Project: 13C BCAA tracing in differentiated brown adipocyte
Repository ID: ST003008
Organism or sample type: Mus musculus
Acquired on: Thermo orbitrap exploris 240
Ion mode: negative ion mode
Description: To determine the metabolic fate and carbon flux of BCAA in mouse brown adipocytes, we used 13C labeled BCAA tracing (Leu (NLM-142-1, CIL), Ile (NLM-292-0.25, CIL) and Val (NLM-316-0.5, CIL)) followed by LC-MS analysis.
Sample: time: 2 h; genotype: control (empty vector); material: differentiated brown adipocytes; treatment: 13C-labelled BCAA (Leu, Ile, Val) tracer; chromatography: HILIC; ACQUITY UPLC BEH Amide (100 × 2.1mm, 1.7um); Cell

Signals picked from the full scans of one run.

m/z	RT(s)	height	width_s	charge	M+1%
344.1194	194	1.8e5	12	-	-
247.0218	194	1.4e5	11	-	-
135.9210	194	1.3e5	5	-	-
118.9696	194	1.3e5	18	-	-
157.0273	194	1.2e5	5	-	-
182.9500	194	1.1e5	6	-	-
317.1011	195	6.0e5	6	1	11
304.1127	195	4.7e5	6	1	18
370.1075	195	4.5e5	6	1	16
498.2897	195	3.0e5	5	1	27
150.8867	195	3.0e5	6	-	-
226.0125	195	2.9e5	15	-	-
171.8887	195	2.3e5	6	-	-
237.1012	195	2.3e5	4	-	-
260.0348	195	2.3e5	7	-	-
228.0282	195	2.1e5	15	-	-
176.9811	195	1.7e5	7	1	17
173.8857	195	1.7e5	6	-	-
223.0289	195	1.5e5	4	-	-
225.0260	195	1.4e5	4	-	-
210.8423	195	1.3e5	5	-	-
154.8808	195	1.1e5	6	-	-
340.0888	195	1.0e5	5	-	-
208.8454	195	1.0e5	5	-	-
367.1080	195	9.7e4	4	-	-
214.0292	195	9.3e4	33	-	-
210.9463	195	9.2e4	7	-	-
329.1528	195	9.2e4	13	-	-
195.9455	195	8.9e4	6	-	-
199.0018	195	8.5e4	14	-	-
175.0013	195	7.6e4	12	-	-
170.8332	195	7.2e4	13	-	-
350.0810	195	7.1e4	5	-	-
268.8010	195	7.0e4	6	-	-
194.9556	195	6.9e4	5	-	-
323.1074	196	6.9e5	4	-	-
130.9573	196	4.1e5	9	-	-
152.8837	196	3.3e5	5	-	-
128.9992	196	3.3e5	7	-	-
165.8374	196	2.6e5	11	-	-
359.0836	196	2.5e5	4	-	-
96.9698	196	2.5e5	14	-	-
130.9963	196	2.2e5	6	-	-
173.0042	196	2.0e5	12	-	-
481.2573	196	1.8e5	3	-	-
132.9544	196	1.6e5	8	-	-
161.0356	196	1.5e5	12	-	-
198.0176	196	1.4e5	23	-	-
229.0121	196	1.3e5	12	-	-
301.0698	196	1.0e5	5	-	-
168.9141	196	9.8e4	7	-	-
228.0096	196	9.6e4	10	-	-
256.9943	196	9.6e4	5	-	-
311.1018	196	9.4e4	6	-	-
98.9668	196	9.2e4	11	-	-
152.9367	196	9.1e4	7	-	-
254.9972	196	8.9e4	5	-	-
204.8253	196	8.7e4	5	-	-
166.8605	196	8.1e4	5	-	-
186.9247	196	8.0e4	6	-	-
168.8576	196	7.7e4	4	-	-
231.0278	196	7.6e4	9	-	-
233.0241	196	7.3e4	10	-	-
220.9711	196	7.2e4	14	-	-
108.9020	197	6.2e5	8	-	-
146.8668	197	4.6e5	10	-	-
332.0593	197	4.5e5	12	1	14
167.8367	197	4.1e5	16	-	-
96.9221	197	3.9e5	9	-	-
110.8991	197	3.5e5	9	-	-
163.8403	197	2.6e5	13	-	-
162.8425	197	1.1e5	13	-	-
197.0386	197	7.8e4	5	-	-
155.9112	197	8.4e5	9	-	-
157.9082	197	5.9e5	11	-	-
144.8697	197	4.1e5	9	-	-
148.8639	197	1.9e5	9	-	-
159.9054	197	1.4e5	9	-	-
132.8864	197	9.8e4	21	-	-
216.0176	197	9.0e4	12	-	-
72.9431	198	8.4e5	5	-	-
116.0040	198	4.8e5	11	-	-
128.8922	198	3.0e5	23	1	14
118.0010	198	2.8e5	11	-	-
97.9650	198	1.9e5	15	-	-
169.0072	198	1.7e5	14	-	-
287.0906	198	1.4e5	10	-	-
217.1290	198	9.2e4	4	-	-
212.0335	198	7.7e4	13	-	-
142.9729	199	9.3e5	3	-	-
127.0168	199	8.9e5	16	1	4
509.2887	199	7.1e5	3	1	25
341.0728	199	2.4e5	3	1	17
184.0747	199	1.6e5	5	-	-
211.1087	199	1.3e5	4	-	-
202.0839	200	2.4e5	35	-	-
224.0075	200	1.7e5	12	-	-
171.8318	200	1.4e5	11	-	-
377.2572	200	9.5e4	8	-	-
226.0047	200	9.0e4	13	-	-
100.0040	201	9.1e5	11	-	-
171.0042	201	1.8e5	12	-	-
483.2729	201	1.7e5	4	-	-
280.0367	201	1.4e5	7	-	-
200.9318	201	7.8e4	9	-	-
203.0859	202	1.1e5	30	-	-
215.0328	202	8.2e5	11	1	7
370.1076	202	4.0e5	3	-	-
481.2573	202	3.5e5	2	-	-
229.1346	202	2.2e5	4	-	-
498.9907	202	1.8e5	19	-	-
222.0105	202	1.3e5	12	-	-
783.0064	202	1.2e5	18	-	-
347.0813	202	1.1e5	4	-	-
801.3397	202	1.1e5	3	-	-
464.9865	202	1.0e5	21	-	-
463.9880	202	9.2e4	20	-	-
489.4911	202	7.5e4	19	-	-
677.0002	202	7.4e4	12	-	-
846.0184	202	7.4e4	5	-	-
658.6665	202	7.2e4	15	-	-
166.0802	202	7.0e4	9	-	-
286.9122	202	7.0e4	7	-	-
802.6720	202	6.9e4	7	-	-
225.0981	203	6.1e5	10	1	9
329.4830	203	2.8e5	17	-	-
248.9794	203	2.3e5	16	-	-
301.9829	203	2.2e5	19	-	-
695.3331	203	1.9e5	19	-	-
356.9825	203	1.7e5	20	-	-
250.9765	203	1.3e5	20	-	-
358.1270	203	1.1e5	12	-	-
835.3446	203	1.1e5	19	-	-
265.1103	203	7.4e4	8	-	-
692.0050	203	7.2e4	17	-	-
659.9973	203	7.0e4	12	-	-
89.9697	204	6.2e5	20	-	-
202.0850	204	3.0e5	32	1	17
333.0916	204	2.7e5	4	1	25
837.3411	204	2.1e5	18	-	-
499.6564	204	1.8e5	18	-	-
838.6728	204	1.4e5	19	-	-
355.9839	204	1.4e5	19	-	-
409.9859	204	1.4e5	17	-	-
171.8318	204	1.1e5	7	-	-
496.9937	204	1.0e5	20	-	-
460.9925	204	9.6e4	15	-	-
332.4786	204	9.0e4	11	-	-
692.6705	204	8.4e4	13	-	-
382.4855	204	7.7e4	18	-	-
490.4895	204	7.6e4	15	-	-
193.9792	205	9.2e5	20	-	-
197.9733	205	6.1e5	20	-	-
144.9700	205	5.6e5	20	-	-
123.9494	205	3.6e5	20	-	-
125.9464	205	3.6e5	20	-	-
328.4845	205	2.3e5	18	-	-
108.9198	205	2.1e5	20	-	-
330.4816	205	2.0e5	20	-	-
498.3250	205	1.8e5	17	-	-
354.9854	205	1.6e5	20	-	-
836.6754	205	1.6e5	19	-	-
303.9799	205	1.5e5	18	-	-
694.0020	205	1.5e5	19	-	-
331.4801	205	1.3e5	19	-	-
784.3377	205	1.1e5	18	-	-
785.0034	205	1.0e5	18	-	-
357.9810	205	9.9e4	16	-	-
517.9898	205	9.1e4	15	-	-
299.9857	205	8.4e4	19	-	-
461.9906	205	7.7e4	15	-	-
305.9769	205	6.9e4	19	-	-
208.9346	206	2.4e5	21	-	-
106.9228	206	2.2e5	19	-	-
462.9894	206	1.6e5	20	-	-
251.0402	206	1.4e5	8	-	-
327.4860	206	1.4e5	16	-	-
269.0508	206	1.4e5	10	-	-
210.9317	206	1.1e5	21	-	-
246.9824	206	1.1e5	20	-	-
127.9435	206	1.0e5	19	-	-
426.9879	206	9.5e4	7	-	-
785.6690	206	7.9e4	8	-	-
383.4842	206	6.9e4	16	-	-
165.0768	206	9.9e5	9	-	-
87.9726	206	8.9e5	20	-	-
838.0068	206	3.0e5	17	-	-
200.0980	206	2.3e5	2	-	-
74.9402	206	2.2e5	22	-	-
202.0941	206	1.4e5	3	-	-
693.3362	206	1.3e5	19	-	-
91.9667	206	1.0e5	21	-	-
427.6537	206	7.5e4	17	-	-
110.9169	206	7.1e4	20	-	-
497.6594	207	1.5e5	19	-	-
199.9703	207	1.2e5	20	-	-
281.0548	207	9.6e4	7	-	-
677.6652	207	7.5e4	8	-	-
696.6645	208	1.3e5	19	-	-
407.9888	208	7.9e4	18	-	-
695.9989	209	1.7e5	19	-	-
500.9876	209	9.0e4	17	-	-
157.0273	210	9.0e5	7	1	5
290.0829	210	3.0e5	10	-	-
500.3221	210	1.4e5	18	-	-
224.0280	210	1.0e5	7	-	-
515.9928	210	9.6e4	19	1	42
289.0891	210	9.1e4	10	-	-
273.0749	210	7.1e4	10	-	-
221.0840	210	7.0e4	9	-	-
225.0244	211	4.0e5	7	-	-
181.0718	211	2.5e5	7	-	-
121.0507	211	9.7e4	8	-	-
236.0929	211	2.0e5	3	-	-
428.3194	211	8.2e4	16	-	-
136.8632	211	7.5e4	14	-	-
802.0056	212	9.3e4	9	-	-
229.1346	214	1.5e5	4	-	-
134.8662	214	1.1e5	16	-	-
697.3302	214	1.1e5	17	-	-
783.6718	214	9.5e4	18	-	-
326.1109	214	8.5e4	7	-	-
288.0858	215	9.3e5	10	-	-
836.0099	215	2.1e5	18	2	58
694.6676	215	1.8e5	18	-	-
174.9642	215	1.4e5	13	-	-
177.9985	215	8.6e4	9	-	-
213.9753	215	6.9e4	11	-	-
120.0569	216	2.1e5	13	-	-
170.9855	216	2.0e5	3	-	-
840.0040	216	1.6e5	18	-	-
839.0059	216	1.3e5	18	3	91
377.2574	216	1.2e5	3	-	-
136.8632	216	1.0e5	4	-	-
176.0387	216	9.1e5	4	-	-
135.0759	216	5.1e5	12	-	-
192.9457	216	9.7e4	10	-	-
188.9516	217	7.8e5	12	1	8
132.8679	217	4.2e5	12	-	-
198.9545	217	2.1e5	9	-	-
252.9417	217	1.8e5	9	-	-
162.9824	218	8.3e5	12	1	4
128.0354	218	3.4e5	7	-	-
117.0194	218	2.6e5	41	-	-
208.1286	218	2.4e5	6	-	-
134.8649	218	2.1e5	12	-	-
116.0354	218	1.8e5	6	-	-
330.9192	218	1.6e5	11	1	26
205.0289	218	1.2e5	5	-	-
165.0193	218	1.1e5	9	-	-
202.1084	218	7.6e4	6	-	-
244.9855	218	7.2e4	12	-	-
166.0179	219	6.2e5	2	-	-
168.9894	219	2.6e5	10	-	-
118.9926	219	2.5e5	10	-	-
212.9793	219	1.4e5	15	-	-
88.0040	219	1.4e5	9	-	-
131.0350	219	8.8e4	11	-	-
160.9076	219	8.0e4	9	-	-
84.9906	219	7.7e4	12	-	-
94.9251	220	9.9e5	3	-	-
184.9273	220	9.3e5	2	-	-
155.9112	220	9.3e5	3	-	-
134.8947	220	8.2e5	6	-	-
157.9082	220	7.8e5	3	1	12
156.9123	220	5.9e5	11	-	-
137.0357	220	5.3e5	4	-	-
255.2331	220	5.0e5	136	-	-
170.0239	220	3.6e5	22	-	-
303.0855	220	3.2e5	3	-	-
323.0403	220	3.0e5	4	-	-
290.0632	220	2.9e5	4	-	-
258.0555	220	1.9e5	5	-	-
267.0909	220	1.8e5	3	-	-
158.9105	220	1.7e5	10	-	-
287.0635	220	1.7e5	9	-	-
558.3341	220	1.6e5	5	-	-
160.9355	220	1.6e5	3	-	-
96.9221	220	1.5e5	3	-	-
172.0210	220	1.4e5	5	-	-
128.9993	220	1.3e5	2	-	-
135.8949	220	1.1e5	4	-	-
305.0825	220	9.8e4	3	-	-
164.8396	220	9.3e4	3	-	-
325.0373	220	9.2e4	4	-	-
223.0218	220	9.1e4	4	-	-
253.0776	220	8.9e4	3	-	-
287.0906	220	8.3e4	4	-	-
281.2488	220	7.5e4	16	-	-
190.0371	220	8.2e5	12	1	7
129.0558	220	5.5e5	5	1	8
167.8367	220	4.0e5	7	-	-
169.8336	220	4.0e5	7	-	-
436.2833	220	4.0e5	5	1	30
358.1271	220	3.5e5	7	-	-
365.0147	220	3.0e5	5	-	-
283.2644	220	2.7e5	38	1	18
136.8917	220	2.5e5	7	-	-
202.0739	220	2.2e5	16	-	-
171.8317	220	1.6e5	4	-	-
171.8887	220	1.6e5	3	-	-
360.1241	220	1.2e5	7	-	-
367.0116	220	1.2e5	5	-	-
173.8857	220	1.0e5	3	-	-
272.0544	220	9.9e4	5	-	-
236.9800	220	9.6e4	3	-	-
197.0569	220	8.3e4	12	-	-
194.9060	220	8.2e4	4	-	-
329.0387	220	7.7e4	5	-	-
223.0289	220	7.5e4	2	-	-
240.0362	221	6.1e5	7	1	8
121.0692	221	5.8e5	4	1	16
119.9471	221	5.7e5	12	-	-
159.0299	221	2.3e5	3	-	-
237.0617	221	1.8e5	6	-	-
253.0329	221	1.7e5	61	-	-
129.0194	221	1.6e5	7	-	-
350.0587	221	1.5e5	11	-	-
392.0337	221	1.1e5	7	-	-
198.9077	221	1.1e5	7	-	-
203.0868	221	8.3e4	11	-	-
585.3531	221	7.8e4	3	-	-
177.9056	221	7.1e4	7	-	-
385.1462	222	2.0e5	6	1	18
204.0757	222	1.9e5	4	-	-
582.3783	222	1.8e5	5	-	-
160.0438	222	1.4e5	4	-	-
177.0404	223	2.4e5	8	-	-
251.0791	223	1.9e5	7	-	-
106.0411	223	1.6e5	32	-	-
580.3626	223	1.4e5	5	-	-
109.0408	223	1.3e5	37	-	-
84.0091	223	1.3e5	14	-	-
382.1717	223	1.0e5	6	-	-
166.0146	223	9.0e4	45	-	-
275.1251	223	8.5e4	6	-	-
155.0018	224	5.8e5	12	-	-
74.0247	224	1.4e5	7	-	-
182.9887	224	1.1e5	114	-	-
153.9816	224	8.7e4	18	-	-
243.1116	224	7.7e4	4	-	-
129.0306	224	7.5e4	46	-	-
162.9399	224	6.9e4	15	-	-
340.0268	225	1.0e5	6	-	-
554.3468	225	6.9e5	6	1	28
228.0433	225	3.7e5	4	-	-
157.0367	225	3.0e5	5	-	-
277.0444	225	2.8e5	3	-	-
255.0624	225	2.8e5	3	-	-
250.0254	225	2.7e5	4	-	-
530.3023	225	1.7e5	10	1	24
356.1031	225	1.4e5	29	1	19
230.0404	225	1.4e5	4	-	-
192.0609	225	1.1e5	2	-	-
252.0224	225	9.9e4	4	-	-
370.1140	225	9.6e4	3	-	-
223.0824	226	1.5e5	7	-	-
180.0279	226	8.7e4	22	-	-
181.0507	228	8.1e5	4	1	10
103.0401	228	2.4e5	6	-	-
281.1711	228	2.0e5	3	-	-
163.0513	228	1.6e5	5	-	-
478.2941	228	1.5e5	10	-	-
179.0381	230	1.1e5	15	-	-
261.1096	230	8.6e4	7	-	-
462.2991	230	4.2e5	3	1	25
274.0701	230	2.3e5	11	-	-
201.0671	230	1.0e5	8	-	-
132.0294	230	9.0e4	10	-	-
164.1024	230	8.4e4	8	-	-
178.0509	231	3.5e5	3	-	-
276.0672	231	7.9e4	8	-	-
255.0472	231	7.7e4	29	-	-
301.0891	232	2.2e5	8	-	-
521.2612	232	8.7e4	3	-	-
582.3784	233	9.9e5	3	1	29
558.3343	233	1.8e5	3	-	-
346.0459	233	1.5e5	17	1	14
585.3529	233	1.5e5	3	-	-
359.0776	233	8.2e4	25	-	-
115.0037	234	1.0e6	17	-	-
580.3626	234	5.9e5	3	1	28
116.0070	234	2.0e5	8	-	-
284.0625	234	1.3e5	11	-	-
583.3369	234	1.1e5	3	-	-
139.9846	235	4.7e5	4	-	-
568.3626	235	2.4e5	3	1	29
224.9622	235	2.0e5	4	-	-
422.2676	235	1.4e5	4	-	-
117.0103	235	1.1e5	10	-	-
193.1096	235	1.1e5	4	-	-
556.3179	235	9.3e4	3	-	-
182.9301	235	7.7e5	3	1	13
92.9280	235	4.9e5	3	-	-
170.0239	235	3.9e5	3	-	-
290.0632	235	3.3e5	3	-	-
286.0506	235	2.5e5	6	-	-
319.0276	235	2.2e5	3	-	-
155.9112	235	2.1e5	4	-	-
283.0509	235	1.8e5	11	-	-
